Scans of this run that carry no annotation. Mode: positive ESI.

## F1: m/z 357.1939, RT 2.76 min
143.059 10
144.065 11
147.091 11
149.033 7
157.080 6
159.095 10
175.090 7
180.066 7
181.081 8
182.937 6
183.098 10
187.092 5
189.068 6
213.109 6
215.086 6
236.144 5
283.123 6
355.177 100
355.212 27
357.192 83

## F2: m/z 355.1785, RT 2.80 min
91.023 5
95.017 5
105.039 7
115.024 5
119.058 10
121.072 10
131.057 6
133.034 5
133.074 7
135.054 6
143.060 10
145.077 10
149.068 6
155.069 5
159.094 9
163.050 5
169.081 8
173.071 4
173.115 6
187.089 5
189.107 7
193.080 5
196.064 5
201.067 7
214.934 5
317.199 5
327.186 7
339.190 7
353.165 26
355.178 100

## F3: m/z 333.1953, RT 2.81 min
91.023 39
93.037 45
105.040 87
107.054 61
117.041 29
119.057 81
121.037 41
121.073 73
123.052 42
129.043 29
131.058 70
133.075 73
135.054 53
135.090 28
143.060 61
145.077 100
147.055 40
147.091 62
149.071 89
155.061 27
156.069 33
157.078 89
159.093 48
161.073 79
163.090 28
169.079 39
171.093 91
173.072 36
173.110 36
175.090 51
177.069 68
185.112 46
197.112 41
201.107 33
209.113 40
211.129 40

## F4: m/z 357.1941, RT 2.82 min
95.054 5
107.056 4
109.078 3
119.056 4
121.074 3
123.052 3
131.059 3
133.075 2
145.074 4
147.095 3
161.074 4
161.109 2
169.077 4
171.095 3
173.108 2
174.985 2
175.126 2
180.995 2
185.115 2
195.007 2
195.097 4
197.115 2
201.111 2
209.115 3
239.042 3
251.167 3
253.188 2
327.150 2
337.172 3
340.158 3
341.166 3
354.893 3
355.178 31
357.195 100

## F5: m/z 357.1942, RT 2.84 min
93.039 3
95.055 5
103.025 3
105.039 4
107.055 3
119.058 3
120.060 3
123.016 3
131.059 6
133.075 8
143.060 4
145.076 5
147.087 2
155.062 3
159.091 4
161.071 3
173.036 3
183.097 2
185.114 2
186.077 3
186.115 4
188.091 3
194.090 4
195.093 3
201.063 3
205.032 3
241.064 3
281.091 3
281.175 3
299.123 3
317.155 4
329.199 3
341.203 3
355.177 37
355.215 11
357.194 100

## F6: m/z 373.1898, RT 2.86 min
91.022 6
117.042 6
118.950 6
119.057 9
135.054 6
135.091 6
145.077 8
150.067 10
161.074 7
173.111 6
175.084 8
184.100 6
189.070 7
201.066 15
231.121 8
243.121 6
247.915 13
313.130 64
314.135 16
315.144 9
325.130 6
325.168 6
327.145 32
327.180 7
328.150 16
329.202 7
339.147 10
341.165 11
354.167 6
355.178 13
355.944 8
356.248 26
357.190 7
357.254 6
371.174 69
373.190 100

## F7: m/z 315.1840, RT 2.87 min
93.038 57
95.017 30
95.053 51
105.039 74
107.054 52
117.041 33
119.057 84
121.073 41
128.035 27
131.059 60
133.075 90
135.054 50
143.060 51
145.077 100
147.054 31
147.092 56
149.071 34
156.068 30
157.078 70
159.057 30
159.094 71
161.073 84
161.111 42
169.079 51
171.095 67
173.072 33
173.111 29
177.070 33
183.096 46
185.113 41
195.097 32
197.113 53
201.108 33
209.111 41
211.130 35
239.124 28

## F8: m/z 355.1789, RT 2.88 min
91.021 7
93.038 5
95.056 10
97.034 7
119.053 7
121.035 5
121.072 9
123.090 4
133.071 5
135.090 7
137.072 5
145.076 11
149.075 7
159.096 10
160.098 7
161.112 8
167.050 6
169.079 4
171.096 5
175.088 13
191.017 6
217.106 5
228.095 5
234.917 5
279.108 5
311.180 6
337.167 5
338.166 4
353.165 13
355.178 100

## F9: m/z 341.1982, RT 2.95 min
91.021 6
99.012 4
107.055 4
117.041 3
119.058 10
123.052 6
131.059 7
133.073 4
143.059 5
145.073 3
147.093 3
149.069 4
155.063 3
157.076 3
158.082 5
159.092 6
169.076 4
175.089 3
175.123 6
187.095 3
188.076 4
189.064 3
196.106 5
201.108 7
203.123 4
207.083 4
227.166 6
237.066 4
265.177 3
283.192 4
284.159 3
325.139 4
325.200 5
339.142 5
339.180 14
341.198 100

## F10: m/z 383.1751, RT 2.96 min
77.002 7
81.037 7
93.038 7
95.019 6
95.054 11
105.041 11
107.058 13
121.071 8
125.033 8
131.054 11
133.074 17
135.054 17
137.031 9
145.076 17
147.056 6
147.089 11
157.078 9
159.058 9
159.096 7
165.067 6
174.116 6
179.067 11
183.099 7
187.092 6
187.127 6
211.132 6
213.109 10
216.131 11
323.182 7
325.132 7
340.189 9
341.128 8
341.202 6
347.165 6
367.177 6
383.174 100

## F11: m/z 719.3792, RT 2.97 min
175.051 4
187.052 5
189.068 3
201.070 3
217.102 2
243.119 10
257.099 4
271.118 3
297.133 8
325.130 11
326.133 2
339.147 6
353.163 41
354.170 43
355.174 10
369.160 8
370.165 3
371.174 100
372.178 22
373.189 21
374.194 4
375.205 5

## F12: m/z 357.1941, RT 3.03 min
84.926 3
93.038 3
97.032 3
105.040 4
109.036 3
131.058 3
133.073 3
141.000 3
144.078 3
147.053 5
148.058 2
149.040 2
149.072 3
160.096 3
161.091 2
169.075 3
171.101 3
179.065 3
181.082 2
182.085 3
185.076 3
186.898 2
195.096 4
199.135 3
257.134 4
306.094 2
311.147 2
313.200 3
315.221 3
327.148 2
337.165 3
339.180 7
355.180 32
357.194 100

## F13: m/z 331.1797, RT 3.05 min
91.022 54
93.038 49
105.039 88
107.055 63
119.057 86
121.073 46
129.044 36
131.058 81
133.075 77
135.055 64
143.059 46
145.076 100
147.055 43
147.091 50
149.071 55
155.061 44
157.078 75
159.093 62
161.073 59
169.078 60
171.095 59
173.073 49
173.111 38
175.054 36
177.069 87
181.080 40
183.095 50
185.074 41
185.111 57
197.077 36
197.112 38
199.093 45
207.097 39
209.112 49
213.108 42
225.110 46

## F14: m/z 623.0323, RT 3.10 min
269.923 4
289.930 6
331.944 9
351.950 7
393.963 18
413.971 12
415.966 9
455.983 17
457.979 5
475.990 17
477.985 30
540.004 83
541.007 10
558.016 26
623.032 100

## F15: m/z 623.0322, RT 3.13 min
289.931 4
290.913 4
331.944 9
351.951 6
353.946 4
373.956 4
393.964 17
413.969 12
415.966 12
455.982 16
457.976 5
475.990 17
477.986 31
540.004 84
541.008 10
558.015 26
623.032 100

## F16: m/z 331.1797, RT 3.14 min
81.035 44
91.022 59
93.037 50
105.039 98
107.056 72
109.035 34
109.072 57
117.041 50
119.057 100
121.037 55
121.073 43
129.043 43
131.059 53
133.075 58
135.054 95
143.059 71
145.074 89
147.055 59
147.092 56
149.072 91
157.078 99
159.057 37
159.092 66
161.071 73
163.051 33
169.078 58
170.086 34
171.094 79
173.074 56
175.090 69
177.069 81
183.095 57
185.111 39
187.089 38
189.106 37
197.111 40

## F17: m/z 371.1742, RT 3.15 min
107.055 7
119.056 9
120.950 7
121.076 9
147.051 8
157.079 8
161.109 7
171.092 11
175.051 7
206.912 7
212.928 8
229.910 9
243.117 8
243.923 7
269.923 6
281.096 6
290.976 6
299.142 7
313.165 6
325.133 8
325.167 9
327.140 8
329.190 6
341.165 17
353.163 16
355.180 15
369.159 17
371.175 100

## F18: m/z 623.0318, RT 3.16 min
289.930 7
331.943 9
351.952 7
393.964 18
413.971 11
415.966 10
455.984 16
457.979 5
475.990 18
477.985 30
540.004 79
541.007 9
558.015 26
623.031 100

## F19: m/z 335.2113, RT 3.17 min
91.022 18
93.038 21
95.053 32
105.040 37
107.055 35
119.057 41
121.073 48
131.058 43
133.075 52
143.060 43
145.076 74
147.091 33
149.072 26
155.062 23
157.077 64
159.093 65
161.072 17
161.108 24
169.078 54
171.093 49
173.109 41
175.089 19
183.096 100
185.111 67
187.126 18
197.112 42
199.127 28
211.130 32
213.145 43
225.146 81
226.152 19
241.143 19
243.159 24
253.180 25
271.190 20
299.187 32

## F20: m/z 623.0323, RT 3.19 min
289.931 5
331.943 8
351.951 7
353.946 4
393.963 16
413.969 12
415.966 10
455.982 16
457.979 5
475.990 17
477.986 31
540.004 79
541.006 9
558.015 26
623.031 100

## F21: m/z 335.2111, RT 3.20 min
81.036 28
91.021 32
93.038 36
95.055 35
105.040 89
107.055 83
109.035 40
117.040 41
119.057 100
121.073 95
129.043 31
131.058 70
133.075 91
135.090 30
137.070 34
143.059 74
145.075 86
147.091 66
149.072 34
157.077 53
159.093 96
161.072 62
161.109 35
163.089 31
169.078 28
171.095 51
173.109 52
175.088 31
177.069 45
183.095 59
185.111 38
197.112 50
199.128 38
201.108 31
211.130 31
225.145 44

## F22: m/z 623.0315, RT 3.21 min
269.923 4
287.934 4
289.929 6
331.943 10
351.952 7
393.963 17
413.970 11
415.966 11
455.983 15
457.976 5
475.989 18
477.985 30
540.004 85
541.007 10
558.015 27
623.032 100

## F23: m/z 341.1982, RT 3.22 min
95.019 2
107.054 5
109.036 2
117.037 2
119.053 2
123.053 3
128.033 2
129.042 2
131.056 5
133.074 6
135.054 3
145.074 8
147.058 4
147.092 3
149.075 3
159.089 3
169.080 2
173.073 2
173.107 2
176.092 2
178.074 2
183.097 2
185.111 4
195.019 2
198.918 2
203.014 2
211.130 3
223.134 2
233.040 2
261.132 2
271.091 2
271.123 2
283.203 2
285.209 5
339.184 10
341.197 100

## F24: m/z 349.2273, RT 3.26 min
81.036 39
93.037 50
95.053 45
105.039 64
107.056 65
109.036 44
119.057 100
121.036 45
121.072 51
123.051 34
123.088 30
131.058 58
133.074 84
135.055 64
137.070 31
143.060 38
145.076 85
147.092 31
149.071 87
151.087 51
155.061 34
157.078 53
159.093 57
161.074 60
163.051 41
163.088 45
169.078 33
171.094 36
173.073 42
175.091 58
177.068 40
183.097 41
195.097 33
197.113 31
205.103 43
349.226 48

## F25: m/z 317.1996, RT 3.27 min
81.036 49
91.022 57
93.037 73
95.053 38
105.040 100
107.055 83
109.036 91
109.072 38
119.057 91
121.037 36
121.073 42
123.053 28
129.042 24
131.059 71
133.075 62
135.053 37
135.090 37
142.053 26
143.060 38
145.076 65
147.056 29
147.092 44
149.071 38
155.061 36
157.077 74
159.093 65
161.072 55
161.108 28
165.066 29
169.078 49
171.093 45
173.074 27
173.111 33
175.090 35
183.095 44
185.112 29

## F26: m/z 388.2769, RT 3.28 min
58.030 41
81.036 47
84.995 46
95.020 37
107.054 40
119.056 35
123.052 52
133.076 56
136.085 34
138.101 37
143.067 33
148.989 42
157.080 43
159.054 34
171.095 41
177.019 43
191.083 53
205.061 38
215.044 33
257.140 36
283.151 34
299.120 68
299.151 49
301.167 68
314.144 38
315.145 47
333.128 39
341.162 44
342.235 100
343.167 35
344.251 47
355.179 44
356.246 56
371.175 89
373.188 52
386.195 91

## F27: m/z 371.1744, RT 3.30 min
93.037 3
105.039 5
109.070 3
119.059 5
121.074 4
143.060 4
151.121 3
155.060 4
159.018 4
171.094 6
173.038 3
187.050 4
247.918 3
271.081 4
273.131 3
287.112 3
297.140 3
297.978 3
311.148 4
325.167 4
327.955 3
329.201 3
331.945 3
339.137 3
341.163 7
354.167 3
355.183 3
356.189 3
369.158 66
371.174 100

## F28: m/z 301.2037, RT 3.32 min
81.036 19
91.022 27
93.038 55
95.017 100
95.053 19
105.039 51
107.055 41
109.035 44
109.072 19
119.057 49
121.036 18
121.073 75
123.052 15
129.042 11
131.058 31
133.074 33
135.054 19
135.090 16
137.070 26
142.052 16
143.060 24
145.076 38
147.056 12
147.092 30
149.071 53
157.077 38
159.058 14
159.093 29
161.073 51
163.088 17
169.078 14
171.094 18
173.111 14
175.090 35
183.095 14
185.111 12

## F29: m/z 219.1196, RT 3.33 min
79.019 13
80.026 9
91.021 26
93.038 12
95.017 7
103.024 9
105.040 53
106.046 11
107.055 10
114.978 21
115.025 11
117.041 16
119.056 24
121.036 11
128.036 18
131.058 23
133.074 42
135.054 9
137.002 10
140.998 10
141.042 8
143.060 25
145.037 10
145.074 22
146.048 14
149.028 7
157.076 11
159.009 10
159.092 9
161.073 100
162.078 8
170.063 11
179.069 30
187.066 8
188.075 20
197.026 9

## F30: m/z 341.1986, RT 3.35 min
95.018 1
107.056 2
119.058 3
121.070 3
131.058 2
133.075 1
142.055 2
143.062 2
144.066 2
145.080 2
147.091 2
149.070 2
155.063 2
157.077 3
158.079 1
159.094 3
160.103 2
161.071 3
169.077 2
171.094 2
172.064 1
173.109 3
179.068 2
180.997 1
189.071 1
193.032 1
197.028 1
197.109 1
215.121 2
227.165 1
267.202 1
285.207 1
311.153 1
325.203 3
339.184 5
341.199 100

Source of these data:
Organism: Lobophytum sp.
Mass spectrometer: maXis
This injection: material: soft coral extract
Study: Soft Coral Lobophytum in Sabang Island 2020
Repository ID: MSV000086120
